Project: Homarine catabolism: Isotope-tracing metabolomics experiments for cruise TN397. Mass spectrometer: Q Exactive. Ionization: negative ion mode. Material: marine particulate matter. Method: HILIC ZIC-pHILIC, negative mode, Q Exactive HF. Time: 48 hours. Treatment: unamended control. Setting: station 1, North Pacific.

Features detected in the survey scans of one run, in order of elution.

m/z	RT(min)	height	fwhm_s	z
214.081	24.27	6.9e4	6	-
173.083	24.27	5.9e4	42	-
98.043	24.27	4.7e4	8	-
124.051	24.28	4.6e5	61	-
222.930	24.28	4.3e4	6	-
61.001	24.30	2.0e5	6	-
96.044	24.30	5.9e4	43	-
157.061	24.30	4.2e4	12	-
174.940	24.30	3.8e4	11	-
129.030	24.31	1.9e5	51	-
131.991	24.31	1.1e5	18	-
106.016	24.31	5.3e4	21	-
138.030	24.33	3.4e5	77	-
127.050	24.33	3.1e5	76	-
120.019	24.33	2.4e5	46	-
117.018	24.33	1.8e5	66	-
170.056	24.33	9.5e4	42	-
92.013	24.33	7.0e4	42	-
163.051	24.33	6.6e4	55	-
90.018	24.33	6.6e4	25	-
172.062	24.33	5.8e4	47	-
208.950	24.33	5.5e4	43	-
84.021	24.33	4.9e4	21	-
102.027	24.33	4.8e4	38	-
114.030	24.33	4.4e4	9	-
147.056	24.33	4.3e4	21	-
111.038	24.33	3.7e4	10	-
135.019	24.34	1.6e5	67	-
102.988	24.34	1.5e5	96	-
61.998	24.34	9.1e4	17	-
131.045	24.34	4.0e4	10	-
109.014	24.37	6.1e4	42	-
130.050	24.37	4.0e4	11	-
97.003	24.39	2.0e5	57	-
61.027	24.39	8.3e4	23	-
94.040	24.39	7.3e4	60	-
188.057	24.39	6.3e4	38	-
209.068	24.39	5.8e4	42	-
116.928	24.41	1.4e5	45	-
172.051	24.42	5.1e4	46	-
157.011	24.42	4.4e4	11	-
75.027	24.42	4.3e4	10	-
119.024	24.45	4.4e5	52	-
85.003	24.45	3.9e5	42	-
61.009	24.45	1.3e5	11	-
126.038	24.45	7.3e4	37	-
171.040	24.45	6.7e4	13	-
61.043	24.45	4.3e4	8	-
112.022	24.45	4.2e4	13	-
174.042	24.45	4.0e4	13	-
87.008	24.47	3.8e5	66	-
61.005	24.47	5.2e4	5	-
80.000	24.47	4.4e4	7	-
200.057	24.47	4.1e4	6	-
123.019	24.48	3.9e5	75	-
76.003	24.48	3.8e5	73	-
90.009	24.48	3.0e5	61	-
154.061	24.48	2.1e5	71	-
104.024	24.48	1.5e5	30	-
176.046	24.48	1.3e5	69	-
167.046	24.48	1.1e5	51	-
135.038	24.48	8.0e4	40	-
189.041	24.48	7.3e4	49	-
93.020	24.48	6.8e4	36	-
144.029	24.48	6.7e4	53	-
153.066	24.48	6.1e4	47	-
196.072	24.48	6.1e4	25	-
128.009	24.48	5.8e4	54	-
84.044	24.48	4.7e4	33	-
195.052	24.48	4.4e4	19	-
191.093	24.48	3.9e4	8	-
152.046	24.50	4.2e5	74	1
94.029	24.50	3.3e5	54	-
110.024	24.50	2.7e5	77	-
98.035	24.50	2.5e5	71	-
126.030	24.50	2.0e5	53	-
137.046	24.50	1.4e5	43	-
143.045	24.50	1.3e5	72	-
182.057	24.50	1.2e5	69	-
180.041	24.50	1.0e5	46	-
137.054	24.50	8.8e4	51	-
133.059	24.50	6.8e4	35	-
181.073	24.50	6.6e4	40	-
206.068	24.50	4.9e4	30	-
148.014	24.50	3.9e4	6	-
61.002	24.51	2.4e5	4	-
177.041	24.51	9.2e4	56	-
121.003	24.51	6.2e4	53	-
165.030	24.51	5.9e4	36	-
140.034	24.51	5.5e4	93	-
87.027	24.51	4.6e4	22	-
143.070	24.51	4.3e4	13	-
111.988	24.53	6.8e4	66	-
114.030	24.53	5.0e4	6	-
115.050	24.56	1.1e5	76	-
164.046	24.57	3.8e5	75	-
166.062	24.57	2.8e5	79	-
178.062	24.57	2.0e5	66	-
89.980	24.57	1.5e5	76	-
141.066	24.57	8.2e4	34	-
128.046	24.57	7.1e4	49	-
142.025	24.57	6.2e4	39	-
90.018	24.57	5.7e4	21	-
112.027	24.57	5.3e4	29	-
217.073	24.59	6.5e4	18	-
94.037	24.59	4.2e4	7	-
139.062	24.61	3.9e4	11	-
186.078	24.61	3.8e4	25	-
190.073	24.62	5.4e4	34	-
82.016	24.62	4.0e4	11	-
125.071	24.64	6.2e4	23	-
222.930	24.64	6.1e4	28	-
75.019	24.64	5.8e4	42	-
140.046	24.65	4.2e5	76	-
150.030	24.65	2.9e5	69	-
179.057	24.65	1.9e5	45	-
155.045	24.65	1.6e5	71	-
193.073	24.65	1.4e5	69	-
194.057	24.65	8.6e4	25	-
117.020	24.65	7.7e4	7	-
82.960	24.65	7.2e4	69	-
115.029	24.65	6.4e4	25	-
169.061	24.65	6.0e4	9	-
176.057	24.65	5.8e4	32	-
166.025	24.65	5.3e4	38	-
153.041	24.65	4.7e4	16	-
61.043	24.65	4.7e4	6	-
119.024	24.67	4.5e5	7	-
105.045	24.67	4.4e5	71	-
94.029	24.67	3.3e5	24	-
130.040	24.67	2.5e5	21	-
112.039	24.67	2.1e5	75	-
151.051	24.67	1.7e5	50	-
205.073	24.67	1.1e5	66	-
156.041	24.67	1.0e5	68	-
203.057	24.67	8.9e4	25	-
180.077	24.67	6.5e4	50	-
142.061	24.67	6.4e4	31	-
95.060	24.67	5.8e4	18	-
135.067	24.67	5.8e4	74	-
198.052	24.67	5.1e4	14	-
117.045	24.67	5.0e4	52	-
115.003	24.67	4.2e4	9	-
61.017	24.68	4.4e5	11	-
168.041	24.68	1.5e5	66	-
162.030	24.68	1.1e5	58	-
232.084	24.68	5.8e4	44	-
223.083	24.68	4.8e4	6	-
93.020	24.70	5.9e4	6	-
61.004	24.71	6.1e4	16	-
171.041	24.71	5.4e4	7	-
120.971	24.71	4.1e4	33	-
132.029	24.71	4.1e4	6	-
117.055	24.71	3.8e4	11	-
61.017	24.73	3.3e5	7	-
192.077	24.73	5.3e4	32	-
117.003	24.73	4.8e4	18	-
151.014	24.73	4.0e4	18	-
119.035	24.74	6.6e4	18	-
99.988	24.74	4.9e4	33	-
114.055	24.74	4.0e4	6	-
83.032	24.76	7.0e4	57	-
138.914	24.76	6.4e4	66	-
98.043	24.76	5.9e4	23	-
195.052	24.76	4.9e4	21	-
207.953	24.77	5.3e4	7	-
91.021	24.79	2.9e5	360	-
117.030	24.79	6.8e4	34	-
106.015	24.79	4.9e4	7	-
226.909	24.79	3.9e4	10	-
102.019	24.81	2.2e5	64	-
168.077	24.81	5.7e4	56	-
109.015	24.81	4.9e4	11	-
227.058	24.81	4.9e4	18	-
131.045	24.81	4.0e4	8	-
123.030	24.82	9.5e4	29	-
169.061	24.82	4.9e4	11	-
68.024	24.82	4.8e4	7	-
158.046	24.82	4.5e4	11	-
217.073	24.82	4.1e4	10	-
139.050	24.84	3.0e5	81	-
160.062	24.84	5.7e4	32	-
84.021	24.84	4.0e4	14	-
119.024	24.85	4.0e5	17	-
90.009	24.85	2.2e5	4	-
61.036	24.85	8.5e4	50	-
112.022	24.85	6.2e4	9	-
61.037	24.85	5.3e4	11	-
87.027	24.85	4.5e4	12	-
196.072	24.87	5.3e4	14	-
96.044	24.87	5.1e4	9	-
141.030	24.88	2.3e5	54	-
133.059	24.88	4.3e4	13	-
165.041	24.90	9.9e4	74	-
209.068	24.90	5.7e4	10	-
105.045	24.91	4.3e5	9	-
221.068	24.91	6.1e4	65	-
148.961	24.93	4.1e5	24	-
149.035	24.93	1.3e5	11	-
102.055	24.93	9.6e4	46	-
171.041	24.93	5.3e4	9	-
112.027	24.93	5.3e4	11	-
147.056	24.93	5.2e4	14	-
191.057	24.94	1.3e5	63	-
